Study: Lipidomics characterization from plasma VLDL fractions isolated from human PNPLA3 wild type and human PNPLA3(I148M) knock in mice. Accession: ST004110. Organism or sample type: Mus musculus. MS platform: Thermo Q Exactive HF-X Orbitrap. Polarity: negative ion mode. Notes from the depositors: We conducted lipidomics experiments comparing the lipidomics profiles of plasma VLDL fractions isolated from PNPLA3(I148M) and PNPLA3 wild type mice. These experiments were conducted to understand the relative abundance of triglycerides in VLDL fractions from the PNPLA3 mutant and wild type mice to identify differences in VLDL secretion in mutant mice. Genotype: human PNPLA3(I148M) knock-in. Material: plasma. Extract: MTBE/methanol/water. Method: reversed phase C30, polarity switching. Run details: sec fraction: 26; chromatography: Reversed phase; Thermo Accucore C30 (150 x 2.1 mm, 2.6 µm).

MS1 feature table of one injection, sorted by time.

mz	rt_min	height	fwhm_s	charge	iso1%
390.8712	23.04	7.8e4	7	-	-
456.8981	23.06	1.3e5	12	-	-
593.5882	23.06	1.0e5	4	-	-
371.1685	23.06	9.8e4	14	-	-
646.8568	23.06	8.3e4	13	-	-
247.7947	23.06	7.8e4	12	-	-
460.8918	23.07	7.7e4	4	-	-
208.0494	23.07	7.0e4	9	-	-
529.4721	23.09	1.3e5	53	-	-
262.0752	23.11	2.5e5	6	-	-
346.8725	23.11	2.2e5	10	-	-
588.8360	23.11	8.2e4	10	-	-
727.6012	23.11	7.9e4	13	-	-
249.0017	23.12	2.7e5	9	-	-
249.2137	23.12	1.0e5	6	-	-
267.0103	23.12	8.1e4	6	-	-
485.1619	23.12	7.5e4	14	-	-
500.9067	23.15	1.4e5	92	-	-
653.6088	23.15	1.2e5	18	-	-
213.0991	23.15	1.2e5	18	-	-
544.9671	23.15	1.0e5	21	-	-
492.8561	23.16	1.1e5	19	-	-
466.9448	23.16	1.1e5	33	-	-
399.9600	23.18	1.5e5	34	-	-
578.8700	23.18	9.2e4	7	-	-
249.0066	23.21	2.9e5	11	-	-
594.9638	23.21	1.2e5	32	-	-
567.5371	23.21	1.0e5	20	-	-
620.8651	23.21	8.7e4	6	-	-
229.9374	23.21	8.3e4	17	-	-
248.9447	23.22	3.1e5	10	-	-
313.0466	23.22	1.2e5	21	-	-
570.8904	23.22	1.2e5	14	-	-
385.1345	23.22	1.0e5	11	-	-
572.8875	23.22	9.4e4	17	-	-
472.9362	23.22	9.1e4	23	-	-
227.0929	23.22	7.6e4	9	-	-
224.9477	23.24	1.8e5	14	-	-
314.1092	23.24	1.1e5	8	-	-
276.1038	23.24	8.9e4	8	-	-
230.0414	23.24	8.8e4	21	-	-
514.9218	23.24	8.1e4	18	-	-
814.6015	23.25	1.7e5	12	-	-
250.1605	23.25	1.0e5	23	-	-
508.8933	23.25	9.1e4	13	-	-
542.4863	23.27	1.2e5	69	-	-
300.9761	23.27	1.1e5	16	-	-
472.9114	23.27	7.9e4	9	-	-
237.0876	23.27	7.4e4	11	-	-
400.1091	23.28	1.2e5	14	-	-
621.6200	23.28	8.8e4	11	-	-
570.5172	23.28	8.4e4	5	-	-
383.3533	23.28	7.7e4	12	-	-
557.5017	23.28	7.5e4	8	-	-
606.8488	23.28	7.1e4	8	-	-
248.9494	23.30	2.4e5	20	-	-
384.0837	23.33	1.4e5	33	-	-
835.8121	23.33	1.4e5	56	-	-
249.2142	23.33	9.5e4	3	-	-
586.8378	23.33	8.8e4	10	-	-
696.6587	23.34	1.8e5	41	-	-
258.1212	23.34	8.0e4	7	-	-
304.1267	23.36	1.1e5	14	-	-
710.6497	23.36	1.0e5	10	-	-
454.4355	23.37	9.3e4	21	-	-
219.0984	23.37	8.0e4	10	-	-
315.1429	23.37	7.8e4	7	-	-
719.5872	23.37	7.8e4	18	-	-
490.8585	23.37	7.0e4	6	-	-
248.9401	23.39	3.0e5	10	-	-
249.0021	23.39	2.9e5	11	-	-
247.0940	23.39	1.3e5	47	-	-
371.1692	23.39	8.1e4	6	-	-
310.9313	23.40	1.4e5	12	-	-
276.1036	23.40	1.2e5	4	-	-
494.8529	23.42	9.0e4	7	-	-
224.9514	23.43	1.7e5	21	-	-
588.8351	23.44	1.2e5	12	-	-
570.5176	23.44	8.8e4	8	-	-
486.4237	23.44	8.1e4	7	-	-
852.9640	23.46	1.2e5	6	-	-
250.9643	23.46	1.1e5	10	-	-
257.9396	23.46	1.1e5	41	-	-
294.1794	23.46	1.0e5	20	-	-
777.6350	23.46	6.8e4	6	-	-
723.6870	23.47	2.6e5	153	-	-
808.7838	23.47	9.1e4	15	-	-
231.0488	23.49	1.2e5	25	-	-
467.9480	23.49	1.1e5	26	-	-
294.9534	23.49	1.0e5	22	-	-
705.7133	23.49	6.7e4	6	-	-
836.8139	23.50	9.6e4	10	-	-
919.9080	23.52	8.4e4	6	-	-
557.8343	23.55	1.6e5	8	-	-
236.9299	23.55	1.6e5	18	-	-
588.8352	23.55	8.9e4	10	-	-
249.1180	23.55	8.8e4	33	-	-
494.9711	23.55	8.5e4	10	-	-
579.5730	23.56	1.5e5	12	-	-
525.4710	23.56	1.2e5	11	-	-
426.9511	23.56	1.2e5	80	-	-
286.1161	23.56	1.0e5	12	-	-
344.0908	23.56	1.0e5	5	-	-
458.8949	23.56	9.6e4	38	-	-
456.8980	23.56	9.4e4	27	-	-
276.1034	23.56	9.1e4	5	-	-
269.1400	23.58	1.1e5	55	-	-
556.8715	23.58	1.0e5	17	-	-
386.1300	23.59	1.3e5	44	-	-
262.1237	23.59	1.2e5	54	-	-
440.4193	23.59	9.5e4	22	-	-
779.7495	23.61	1.7e5	24	-	-
653.6088	23.61	1.1e5	18	-	-
253.0891	23.61	9.8e4	26	-	-
314.1089	23.61	9.5e4	5	-	-
403.0931	23.62	2.1e5	113	-	-
484.9550	23.62	1.7e5	123	-	-
250.1600	23.62	1.0e5	5	-	-
346.8722	23.62	9.4e4	15	-	-
225.8970	23.62	9.0e4	16	-	-
239.1291	23.62	8.8e4	15	-	-
444.9733	23.62	8.8e4	9	-	-
212.9105	23.62	6.5e4	13	-	-
333.9384	23.63	1.1e5	23	-	-
727.5997	23.63	8.4e4	4	-	-
551.5416	23.65	1.2e5	80	-	-
578.8694	23.65	1.1e5	16	-	-
485.1623	23.65	9.9e4	10	-	-
399.1506	23.65	9.6e4	10	-	-
724.8739	23.65	7.8e4	7	-	-
279.1213	23.65	6.5e4	8	-	-
246.1211	23.66	9.8e4	39	-	-
247.7944	23.66	9.1e4	47	-	-
249.0020	23.68	2.9e5	8	-	-
793.6293	23.68	1.6e5	14	-	-
510.8820	23.68	1.3e5	34	-	-
466.9450	23.68	1.1e5	23	-	-
264.9344	23.68	1.1e5	34	-	-
250.9644	23.68	8.7e4	8	-	-
201.1131	23.68	8.2e4	5	-	-
534.8672	23.68	8.1e4	6	-	-
595.5681	23.68	7.5e4	11	-	-
468.4510	23.69	1.5e5	23	-	-
249.1498	23.69	9.8e4	21	-	-
327.0926	23.69	8.7e4	6	-	-
567.5372	23.69	8.3e4	5	-	-
262.9894	23.69	7.8e4	7	-	-
248.8282	23.71	1.2e5	114	-	-
635.6364	23.71	7.0e4	10	-	-
539.5052	23.72	1.2e5	24	-	-
891.8750	23.72	1.1e5	101	-	-
482.4666	23.72	9.2e4	16	-	-
402.9850	23.72	9.0e4	8	-	-
593.5886	23.72	8.6e4	11	-	-
248.7305	23.74	1.5e5	32	-	-
852.9645	23.74	1.1e5	16	-	-
586.8379	23.74	1.1e5	37	-	-
237.0876	23.74	8.2e4	11	-	-
544.9670	23.75	8.9e4	27	-	-
294.9535	23.75	7.4e4	7	-	-
331.1129	23.78	1.2e5	10	-	-
213.0990	23.78	8.0e4	24	-	-
579.5728	23.79	9.0e4	13	-	-
507.8763	23.79	8.2e4	6	-	-
248.9494	23.81	2.5e5	6	-	-
400.9097	23.81	1.0e5	6	-	-
460.8917	23.81	8.5e4	10	-	-
239.1292	23.81	7.7e4	10	-	-
598.5490	23.81	7.3e4	8	-	-
808.7840	23.82	1.1e5	5	-	-
229.9374	23.82	8.0e4	14	-	-
248.9452	23.84	2.2e5	10	-	-
247.0940	23.84	1.2e5	21	-	-
508.8936	23.84	1.0e5	17	-	-
285.9675	23.84	1.0e5	8	-	-
200.9191	23.84	9.6e4	31	-	-
570.5168	23.84	9.4e4	19	-	-
429.3571	23.84	6.9e4	4	-	-
313.0466	23.85	1.1e5	35	-	-
237.0876	23.85	8.1e4	5	-	-
361.1484	23.85	6.7e4	7	-	-
286.1162	23.87	9.9e4	16	-	-
403.1580	23.87	7.6e4	6	-	-
427.1066	23.87	7.6e4	4	-	-
224.9469	23.88	1.9e5	46	-	-
236.1055	23.88	1.3e5	35	-	-
314.1087	23.88	1.0e5	13	-	-
342.0535	23.88	7.6e4	12	-	-
201.1130	23.88	6.6e4	15	-	-
400.1087	23.90	8.1e4	10	-	-
427.1565	23.91	1.0e5	19	-	-
439.8890	23.91	9.9e4	21	-	-
535.9347	23.91	7.0e4	13	-	-
301.5275	23.91	7.0e4	6	-	-
386.1300	23.93	1.3e5	50	-	-
253.0891	23.93	9.0e4	9	-	-
569.5142	23.94	2.5e5	101	-	-
362.8760	23.94	1.2e5	48	-	-
653.6087	23.94	1.2e5	21	-	-
456.8978	23.94	9.5e4	16	-	-
714.6246	23.94	9.2e4	9	-	-
613.5658	23.94	8.2e4	9	-	-
221.1543	23.96	1.0e5	10	-	-
710.6501	23.96	9.6e4	15	-	-
303.1317	23.96	9.4e4	10	-	-
586.9032	23.96	8.8e4	7	-	-
297.1533	23.96	8.0e4	8	-	-
485.1622	23.96	7.3e4	11	-	-
584.9058	23.96	7.2e4	8	-	-
248.7309	23.97	1.5e5	16	-	-
276.1036	23.97	1.0e5	25	-	-
250.1604	23.97	1.0e5	22	-	-
331.1128	23.97	9.7e4	17	-	-
243.0603	23.98	1.3e5	55	-	-
556.8715	23.98	1.0e5	5	-	-
249.0015	24.00	2.7e5	9	-	-
892.8789	24.00	1.2e5	11	-	-
378.9186	24.01	1.2e5	36	-	-
250.9807	24.01	1.2e5	45	-	-
202.9179	24.01	6.8e4	5	-	-
472.9362	24.03	1.2e5	37	-	-
836.8149	24.03	1.1e5	22	-	-
458.8943	24.03	1.1e5	18	-	-
262.9894	24.03	9.6e4	8	-	-
249.1185	24.03	9.6e4	23	-	-
470.9389	24.04	2.2e5	12	-	-
248.9381	24.04	1.6e5	11	-	-
304.1266	24.04	9.2e4	12	-	-
492.8563	24.04	8.9e4	7	-	-
241.0946	24.06	1.2e5	18	-	-
344.0909	24.06	1.0e5	38	-	-
315.1426	24.06	9.6e4	21	-	-
361.1484	24.06	9.6e4	9	-	-
919.9047	24.06	8.5e4	8	-	-
719.5873	24.07	9.6e4	36	-	-
467.9480	24.09	1.4e5	25	-	-
623.6004	24.09	7.4e4	6	-	-
204.9700	24.09	7.3e4	8	-	-
384.0834	24.10	9.1e4	12	-	-
385.1347	24.10	9.1e4	10	-	-
426.4043	24.10	7.1e4	18	-	-
807.7811	24.12	1.7e5	28	-	-
292.0903	24.12	1.2e5	72	-	-
653.6085	24.12	9.5e4	32	-	-
300.9758	24.12	8.3e4	10	-	-
556.8720	24.12	7.8e4	9	-	-
317.0823	24.13	1.4e5	78	-	-
307.1094	24.13	8.3e4	9	-	-
231.0487	24.16	9.0e4	15	-	-
375.1644	24.16	7.3e4	5	-	-
454.4356	24.17	1.6e5	31	-	-
243.0603	24.17	1.1e5	21	-	-
313.0466	24.17	7.7e4	9	-	-
385.9392	24.19	9.7e4	37	-	-
230.0414	24.20	8.9e4	10	-	-
565.5572	24.23	1.2e5	92	-	-
466.9444	24.23	8.7e4	11	-	-
221.1542	24.25	1.1e5	7	-	-
247.0941	24.25	1.1e5	6	-	-
606.8488	24.25	1.1e5	10	-	-
522.9110	24.25	1.0e5	12	-	-
471.4046	24.26	2.3e5	102	-	-
250.9645	24.26	1.3e5	8	-	-
588.8355	24.26	9.2e4	25	-	-
383.3533	24.26	8.0e4	6	-	-
574.8850	24.26	7.9e4	8	-	-
594.9637	24.28	1.3e5	46	-	-
378.9187	24.28	1.1e5	15	-	-
294.9535	24.28	1.1e5	18	-	-
440.4194	24.28	1.0e5	15	-	-
472.9364	24.28	1.0e5	24	-	-
219.0982	24.28	8.6e4	10	-	-
584.9060	24.28	8.4e4	7	-	-
357.2283	24.28	7.6e4	7	-	-
453.1360	24.28	6.9e4	4	-	-
361.1482	24.28	6.7e4	9	-	-
224.9460	24.29	1.7e5	13	-	-
442.8948	24.29	1.3e5	63	-	-
236.1056	24.29	1.2e5	71	-	-
315.0820	24.29	1.1e5	73	-	-
756.9459	24.29	9.7e4	13	-	-
852.9645	24.29	9.1e4	16	-	-
365.1351	24.29	8.0e4	12	-	-
317.9656	24.30	8.5e4	11	-	-
541.4832	24.32	2.9e5	149	-	-
258.1212	24.32	1.2e5	19	-	-
213.0991	24.32	1.1e5	14	-	-
248.9972	24.33	2.9e5	32	-	-
248.9432	24.33	2.8e5	11	-	-
539.5055	24.33	1.3e5	17	-	-
439.8894	24.33	1.1e5	17	-	-
427.1566	24.33	1.0e5	25	-	-
333.9386	24.33	9.5e4	12	-	-
301.5248	24.33	7.7e4	11	-	-
314.1090	24.35	1.2e5	19	-	-
250.1603	24.35	8.0e4	16	-	-
229.9160	24.35	7.8e4	4	-	-
208.0492	24.35	6.7e4	15	-	-
780.7529	24.36	1.1e5	39	-	-
572.8875	24.36	9.8e4	18	-	-
249.1171	24.36	9.1e4	14	-	-
375.1641	24.36	7.8e4	5	-	-
250.9808	24.38	1.2e5	16	-	-
598.5489	24.38	7.2e4	12	-	-
570.5173	24.39	1.4e5	34	-	-
428.1016	24.39	1.3e5	20	-	-
278.1110	24.39	1.0e5	10	-	-
400.1092	24.39	8.5e4	7	-	-
557.5030	24.41	1.3e5	50	-	-
458.8948	24.41	1.1e5	36	-	-
525.4713	24.41	1.0e5	7	-	-
244.1067	24.41	9.7e4	75	-	-
421.9425	24.41	8.0e4	7	-	-
248.9392	24.42	2.0e5	6	-	-
362.8760	24.42	1.1e5	24	-	-
514.9216	24.44	1.4e5	31	-	-
257.9395	24.44	1.3e5	81	-	-
286.1160	24.44	9.5e4	24	-	-
556.8717	24.44	8.9e4	12	-	-
710.6505	24.44	8.5e4	9	-	-
496.4831	24.44	8.4e4	6	-	-
625.5770	24.45	1.5e5	21	-	-
544.9671	24.45	1.3e5	36	-	-
492.8562	24.45	1.0e5	19	-	-
482.4667	24.45	1.0e5	44	-	-
294.9533	24.45	9.9e4	5	-	-
763.6051	24.45	7.2e4	7	-	-
585.5361	24.45	6.6e4	8	-	-
224.9494	24.47	1.9e5	34	-	-
440.4195	24.47	9.5e4	19	-	-
542.8550	24.47	9.0e4	6	-	-
919.9058	24.47	8.6e4	12	-	-
248.7302	24.48	1.7e5	9	-	-
468.4508	24.48	1.4e5	22	-	-
371.9016	24.48	1.3e5	113	-	-
486.4237	24.48	1.2e5	58	-	-
362.9414	24.48	7.8e4	10	-	-
570.8903	24.48	7.7e4	4	-	-
250.9644	24.49	1.0e5	7	-	-
247.0940	24.49	1.0e5	24	-	-
606.8493	24.49	7.6e4	8	-	-
249.0042	24.51	3.0e5	12	-	-
262.1238	24.51	1.2e5	34	-	-
588.8356	24.51	1.1e5	25	-	-
253.0890	24.51	1.1e5	50	-	-
736.5859	24.52	1.0e5	27	-	-
383.3536	24.52	8.7e4	10	-	-
371.1688	24.52	6.9e4	12	-	-
572.8876	24.54	8.9e4	5	-	-
219.0984	24.54	7.1e4	12	-	-
249.0013	24.55	1.5e5	4	-	-
294.1794	24.55	1.3e5	74	-	-
542.4863	24.55	1.3e5	36	-	-
221.1542	24.57	1.1e5	56	-	-
593.5884	24.57	8.6e4	10	-	-
203.0206	24.57	6.7e4	18	-	-
594.9634	24.58	1.3e5	17	-	-
331.1129	24.58	1.2e5	16	-	-
681.6403	24.58	1.1e5	9	-	-
358.0867	24.58	1.1e5	48	-	-
719.5880	24.58	8.5e4	7	-	-
399.9601	24.60	1.1e5	6	-	-
426.4043	24.60	6.7e4	15	-	-
303.1316	24.61	8.2e4	9	-	-
315.1035	24.61	8.2e4	10	-	-
852.9645	24.63	1.2e5	8	-	-
467.9482	24.63	9.3e4	22	-	-
313.0466	24.63	9.1e4	35	-	-
466.9447	24.64	1.3e5	30	-	-
542.8551	24.64	9.1e4	17	-	-
390.8708	24.64	8.8e4	22	-	-
584.9065	24.64	8.0e4	8	-	-
248.9446	24.65	2.7e5	14	-	-
247.7946	24.65	7.7e4	13	-	-
264.0950	24.65	7.6e4	6	-	-
231.0485	24.65	7.2e4	10	-	-
807.7804	24.67	1.0e5	10	-	-
492.8559	24.67	9.4e4	17	-	-
285.9677	24.71	9.8e4	9	-	-
266.9100	24.71	8.8e4	9	-	-
864.8460	24.71	8.7e4	10	-	-
213.0991	24.71	7.9e4	10	-	-
553.5031	24.71	6.8e4	8	-	-
248.9492	24.73	2.9e5	15	-	-
508.8938	24.73	1.1e5	7	-	-
239.1293	24.73	8.6e4	17	-	-
241.0946	24.74	1.2e5	31	-	-
454.4356	24.74	1.2e5	38	-	-
780.7521	24.74	1.0e5	19	-	-
468.4509	24.74	9.7e4	11	-	-
200.9191	24.76	9.8e4	41	-	-
539.5052	24.76	9.0e4	19	-	-
702.5885	24.77	1.2e5	96	-	-
315.0820	24.77	1.1e5	46	-	-
250.1602	24.77	9.6e4	29	-	-
570.5170	24.77	9.1e4	8	-	-
243.0603	24.79	1.0e5	14	-	-
276.1039	24.79	1.0e5	7	-	-
323.0365	24.79	9.5e4	15	-	-
521.9144	24.79	8.7e4	5	-	-
